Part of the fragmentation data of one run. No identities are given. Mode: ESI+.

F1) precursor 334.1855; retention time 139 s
up to 10%: 85.1218 123.0807 125.1343 131.0877 139.1344 141.1411 143.1259 149.1371 158.9313 183.2062 187.1527 193.1291 204.1781 206.1964 225.1322 228.2550 237.1530 241.2377 243.2335 257.0502 271.1344 274.2988 281.2314 288.2954 289.1609 298.1303. 10 to 50%: 99.0777 109.1258 113.0981 157.2026 167.2177 169.1150 171.0604 299.2105 316.2081. over 50%: 317.1274.

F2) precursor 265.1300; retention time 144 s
up to 10%: 109.0373 117.0836 123.1493 137.1234 151.1349 161.1936 175.1986 177.2004 187.2179 189.1570 191.0870 193.1411 201.1548 223.1012 237.2645 246.2185. 10 to 50%: 131.0270 205.0505 207.1745 219.1669 229.1334. over 50%: 247.1570.

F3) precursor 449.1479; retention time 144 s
10 to 50%: 260.9921 449.1476. over 50%: 337.0237 393.0864.

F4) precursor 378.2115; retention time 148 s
up to 10%: 109.1174 117.1302 131.1407 153.1334 179.1389 185.1239 209.2353 243.2956 305.2052 313.7035 316.3843 320.3853 334.3156 342.3555. 10 to 50%: 85.0788 95.0884 101.1366 111.0504 113.0783 119.1172 139.1142 141.1440 142.0555 155.1260 157.1290 159.1424 171.1588 191.1518 231.1983 248.2721 318.3838 343.2383. over 50%: 99.1129 115.0525 360.2265 361.2455.

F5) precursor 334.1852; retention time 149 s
up to 10%: 95.1286 131.0020 139.1306 153.1886 176.1319 204.2221 205.1306 215.1074 221.9872 243.0083 245.9268 258.0880 274.2243 276.0960 283.2500 289.1941 290.2448 291.2549 306.3329. 10 to 50%: 97.1302 99.1037 101.1391 111.1511 113.0631 115.1258 123.1466 141.1598 149.0552 155.1071 157.0485 167.0882 169.0521 171.1364 267.2581 299.3176. over 50%: 317.1625.

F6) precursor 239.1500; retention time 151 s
up to 10%: 151.1022 181.1610 193.1810 195.0924. 10 to 50%: 89.1056 177.1042 221.1471. over 50%: 133.0697.

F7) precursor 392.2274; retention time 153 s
up to 10%: 123.1036 125.1019 127.0953 131.1454 165.1259 169.1762 171.1240 187.1746 227.2126 229.2445 243.1789 261.2440 262.1991 287.2669 288.3053 304.2556 320.3703 333.3053 334.2787 346.3479 348.3909 350.3641. 10 to 50%: 97.0831 101.1191 113.1273 115.0589 157.1009 329.1813 332.3908 341.2969 356.6820 357.3510 384.2662. over 50%: 337.0950 374.3274 375.2851.

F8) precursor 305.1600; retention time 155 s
up to 10%: 149.1554 151.1178 163.1001 165.1546 175.1438 191.1185 193.2050 211.0203 241.2106 261.1409 263.1540 269.1623 277.1447. 10 to 50%: 245.0743 247.2783 259.2630 288.1582. over 50%: 287.1825.

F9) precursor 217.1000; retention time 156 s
up to 10%: 87.1158 91.0553 95.0962 96.9751 99.0881 109.1086 113.1127 119.1146 129.0550 133.1231 154.1007 158.1397 174.0420 176.1015 183.1346 193.8614. 10 to 50%: 157.0521 159.1977 161.1680 171.1530 173.0810 184.9104 189.1031. over 50%: 175.1338 199.0482.

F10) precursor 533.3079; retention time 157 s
up to 10%: 211.0740 251.2667 255.2120 269.1330 297.2303 327.2216 343.2543 345.2098 360.3347 361.2908 387.1620 401.2755 405.3284 413.2003 419.2890 431.4946 433.4940 451.1182 456.3310 457.3684 459.4229 487.4230 497.4763 504.9111 521.7803. 10 to 50%: 329.1747 403.2817 445.3512 471.3378 473.2092 475.2786 489.2834 498.4214 516.3474. over 50%: 515.2863 524.9412.

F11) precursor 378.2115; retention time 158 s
up to 10%: 171.0886 229.1914 264.2710 324.2952. 10 to 50%: 85.1177 99.0508 101.0662 111.0980 121.1314 123.1128 131.1198 137.1314 139.1679 142.1813 157.1347 159.2059 183.1225 196.1972 248.2306 287.0824 289.3472 290.2532 300.2772 311.3306 313.3235 315.2456 318.2096 334.3217 342.3206 343.2923 345.3260 346.3175. over 50%: 112.9951 141.1331 360.3414 361.2452.

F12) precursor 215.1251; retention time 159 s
up to 10%: 97.0473 103.0089 109.1137 133.0563 139.1308 141.1768 147.0969 148.9968 163.0392 181.0221 185.1376. 10 to 50%: 137.0855 155.0873 158.9659 169.1255 171.1375 172.1479 173.2256 179.1005 187.1303 196.0732. over 50%: 197.0229.

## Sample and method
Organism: Homo sapiens
Mass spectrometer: LTQ Orbitrap Velos
Extract: chloroform/methanol lipid phase (MPLEx)
Material: hepatocarcinoma cell line cells
Method: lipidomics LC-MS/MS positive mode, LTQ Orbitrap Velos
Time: 8 h
Treatment: mock infection (no virus)
Project: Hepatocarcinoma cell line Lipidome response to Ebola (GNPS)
